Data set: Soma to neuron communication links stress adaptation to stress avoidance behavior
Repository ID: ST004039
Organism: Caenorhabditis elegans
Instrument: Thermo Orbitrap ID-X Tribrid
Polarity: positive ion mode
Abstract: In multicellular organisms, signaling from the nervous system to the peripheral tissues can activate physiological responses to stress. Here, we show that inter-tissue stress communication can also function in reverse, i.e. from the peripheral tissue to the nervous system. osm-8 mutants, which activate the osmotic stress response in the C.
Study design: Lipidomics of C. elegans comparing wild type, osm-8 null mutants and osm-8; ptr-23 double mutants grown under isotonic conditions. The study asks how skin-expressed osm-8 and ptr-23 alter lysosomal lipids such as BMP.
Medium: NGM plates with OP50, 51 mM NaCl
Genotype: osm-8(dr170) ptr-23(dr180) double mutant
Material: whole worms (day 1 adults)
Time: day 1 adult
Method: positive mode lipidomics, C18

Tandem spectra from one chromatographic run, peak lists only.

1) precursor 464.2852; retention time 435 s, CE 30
52.903 916
60.716 972
94.226 999
122.005 899
139.336 960
152.752 861
218.951 877

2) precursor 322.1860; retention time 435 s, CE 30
53.601 996
67.271 980
78.468 877
89.609 939
145.873 999

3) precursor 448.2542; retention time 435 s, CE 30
55.153 383
55.622 344
84.663 378
88.112 999
145.684 406
171.507 398
185.426 371
193.639 461
216.502 428
234.331 440
415.085 396

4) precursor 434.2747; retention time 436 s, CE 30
74.096 999
88.112 934
236.221 898
341.182 996

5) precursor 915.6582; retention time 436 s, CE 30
184.074 999
482.946 461
596.894 392
794.411 483

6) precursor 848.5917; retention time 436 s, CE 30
184.073 999
506.000 54
524.319 95
526.332 109
665.497 56

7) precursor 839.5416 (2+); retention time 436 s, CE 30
184.052 49
184.073 999
185.077 57
317.278 31
386.170 27
484.032 23
524.315 45
526.330 75
527.329 36
667.471 105
668.475 77
707.306 29
791.452 32
792.462 48
810.102 25
850.548 36
1145.027 24
1388.580 24

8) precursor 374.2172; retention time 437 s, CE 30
63.792 866
73.050 787
92.732 922
101.060 898
113.157 898
115.652 909
140.470 908
168.771 781
216.181 999

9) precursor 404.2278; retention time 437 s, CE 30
83.891 592
88.112 999
99.044 696
111.898 723
229.914 767
262.295 615
268.076 839
269.273 600
340.396 824

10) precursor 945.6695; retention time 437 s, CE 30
157.949 32
184.073 999
285.961 29
300.015 107
301.013 107
302.010 35
356.832 31
358.836 32
524.314 72
526.334 78
552.024 32
828.556 66

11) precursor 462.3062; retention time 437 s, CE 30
57.887 592
64.722 594
74.197 634
79.454 651
87.333 728
88.112 999
105.586 686
128.199 619
238.256 797
313.856 674

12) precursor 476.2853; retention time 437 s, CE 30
168.802 999
215.922 941
235.782 933
298.228 987

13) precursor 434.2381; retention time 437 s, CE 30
56.642 599
63.655 595
148.588 696
341.179 999

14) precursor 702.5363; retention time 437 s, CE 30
86.096 23
89.060 30
124.999 24
133.086 19
140.087 18
143.188 20
184.052 40
184.073 999
185.076 23
242.174 19
255.911 19
283.035 17
366.726 19
629.410 20
693.451 19

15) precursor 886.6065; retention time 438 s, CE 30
125.000 15
184.073 999
185.076 12
828.555 41

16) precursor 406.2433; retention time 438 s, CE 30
55.991 999
100.892 855
102.006 848
400.865 788

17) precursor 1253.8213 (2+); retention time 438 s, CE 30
184.073 999
185.076 71
390.666 58
453.639 66
509.567 82
524.313 84
526.326 147
667.472 340
668.476 187
791.470 128
792.465 102
828.562 147
850.535 211
851.547 124
942.735 74
2011.698 88

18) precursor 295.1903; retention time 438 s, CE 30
58.348 864
62.532 936
65.092 999
109.024 859
271.385 894

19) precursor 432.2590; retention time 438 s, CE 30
88.112 999
110.935 352
121.844 342
122.008 365
149.148 342
186.899 398
201.104 382
254.234 387
314.757 360

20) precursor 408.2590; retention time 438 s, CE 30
64.145 961
71.994 841
73.219 829
79.380 803
85.467 782
101.746 806
150.654 932
195.124 999

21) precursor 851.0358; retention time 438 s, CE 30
91.054 26
93.070 23
95.085 22
105.070 27
117.070 17
119.086 25
131.085 22
146.982 727
184.073 29
361.274 41
487.221 32
489.238 21
645.488 84
646.491 34
667.470 999
668.473 511
791.461 188
792.466 110

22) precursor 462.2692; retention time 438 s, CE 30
51.047 999
68.896 870
94.027 873
153.199 875

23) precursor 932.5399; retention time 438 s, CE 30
146.982 505
173.102 109
184.074 259
445.849 105
667.469 999
791.465 326
850.536 370

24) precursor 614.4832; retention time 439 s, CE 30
89.060 744
90.100 259
133.086 999
193.827 230

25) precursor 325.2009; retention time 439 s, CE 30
83.896 929
121.101 855
163.934 999
235.741 870

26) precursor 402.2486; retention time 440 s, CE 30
61.092 654
88.112 999
173.960 671
336.310 576

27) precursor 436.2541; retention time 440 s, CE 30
71.085 227
95.954 212
99.043 224
120.071 220
149.023 999
325.912 215

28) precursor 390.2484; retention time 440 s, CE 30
88.112 105
149.023 999
198.326 88
381.864 97

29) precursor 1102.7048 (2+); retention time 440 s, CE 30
166.160 300
448.496 64
627.428 82
1083.723 372
1084.213 999
1084.708 845
1085.209 390
1085.750 73
2002.251 158
2003.243 117

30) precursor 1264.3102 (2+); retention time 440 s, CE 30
179.739 84
184.073 77
193.582 66
645.487 140
649.591 72
667.470 999
668.474 267
682.448 71
791.466 384
792.470 154
850.542 488
851.544 119
2493.148 82

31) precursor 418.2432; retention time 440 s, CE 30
51.948 590
54.037 576
55.941 518
88.112 999
99.045 628
196.912 652
279.253 586
351.050 558

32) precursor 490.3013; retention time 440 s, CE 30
67.864 848
73.745 670
88.112 999
107.328 749
132.612 832
199.578 756
257.081 667

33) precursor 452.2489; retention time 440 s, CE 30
50.018 739
84.975 610
89.060 999
133.086 829
239.150 704

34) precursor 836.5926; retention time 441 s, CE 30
124.832 20
184.052 48
184.073 999
185.076 24
202.796 22
344.250 20
474.514 21
724.936 20

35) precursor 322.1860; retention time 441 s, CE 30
65.335 999
68.153 805
111.158 831
173.232 830
233.499 765
243.597 912

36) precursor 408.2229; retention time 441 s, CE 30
69.127 939
82.549 999
97.064 969
100.604 841
144.417 875
192.302 962
294.518 898

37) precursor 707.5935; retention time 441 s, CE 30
123.117 223
140.143 247
264.230 242
368.354 642
423.320 269
474.657 204
657.297 173
707.598 999

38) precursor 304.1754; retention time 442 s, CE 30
56.016 769
59.546 787
92.530 999
104.840 833
166.352 878
227.353 921

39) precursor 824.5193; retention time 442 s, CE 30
87.042 13
100.090 13
125.000 15
146.982 21
184.073 999
185.077 48
247.029 12
366.980 14
422.086 14
641.450 27

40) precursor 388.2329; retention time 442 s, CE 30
70.882 321
77.793 353
85.730 325
88.112 999
272.770 341

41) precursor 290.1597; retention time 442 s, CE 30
101.060 409
169.086 999
185.117 283
227.129 361

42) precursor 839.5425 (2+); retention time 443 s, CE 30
184.073 999
219.130 89
386.492 74
667.466 97
948.417 86

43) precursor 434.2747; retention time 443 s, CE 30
55.650 504
88.112 999
97.065 446
123.285 450
293.081 539
312.529 471

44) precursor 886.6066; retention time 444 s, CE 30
184.073 999
189.387 35
326.308 38

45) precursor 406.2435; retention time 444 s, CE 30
71.288 706
88.112 999
193.973 721
278.744 806

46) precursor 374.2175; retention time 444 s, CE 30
59.061 999
59.902 696
74.096 850
88.112 920

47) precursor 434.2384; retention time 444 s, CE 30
53.230 526
55.348 567
65.113 546
88.112 999
230.765 512

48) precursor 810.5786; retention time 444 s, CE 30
86.096 37
184.052 30
184.073 999
185.076 29
186.892 21
209.083 28
217.238 27
226.277 26
338.376 23
749.736 26
752.527 48

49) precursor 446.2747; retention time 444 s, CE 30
56.269 294
67.838 291
88.112 999
102.128 438
329.336 356

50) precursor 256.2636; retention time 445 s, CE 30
111.044 205
128.501 151
256.265 999

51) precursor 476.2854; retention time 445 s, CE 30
59.060 857
66.014 536
74.096 641
88.112 999
102.127 688

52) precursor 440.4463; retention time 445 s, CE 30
61.037 984
74.096 936
115.903 939
121.867 999
175.203 870

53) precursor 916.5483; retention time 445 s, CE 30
111.045 64
119.085 999
129.056 47
133.065 192
162.158 50
263.129 222
279.123 222
363.174 188
375.172 87
397.199 91
419.234 89
475.293 54
481.248 61
537.314 106
558.383 46

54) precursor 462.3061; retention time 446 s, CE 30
56.943 691
59.060 907
88.112 999
123.080 835
338.975 810
392.187 881

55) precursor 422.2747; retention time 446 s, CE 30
59.061 851
76.062 869
97.064 999
166.026 934

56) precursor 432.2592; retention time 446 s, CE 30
88.112 999
109.574 483
119.086 542
168.206 463
372.585 438

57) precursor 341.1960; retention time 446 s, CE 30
74.020 850
83.923 789
88.112 803
109.101 831
150.191 999
170.166 981

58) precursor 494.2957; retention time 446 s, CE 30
95.972 859
301.357 999
323.043 850

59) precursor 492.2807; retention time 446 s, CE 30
55.837 906
97.065 999
102.128 749
485.465 872

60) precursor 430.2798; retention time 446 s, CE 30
88.112 999
186.806 512
212.197 500
262.014 410
301.899 422
321.688 431
341.331 478
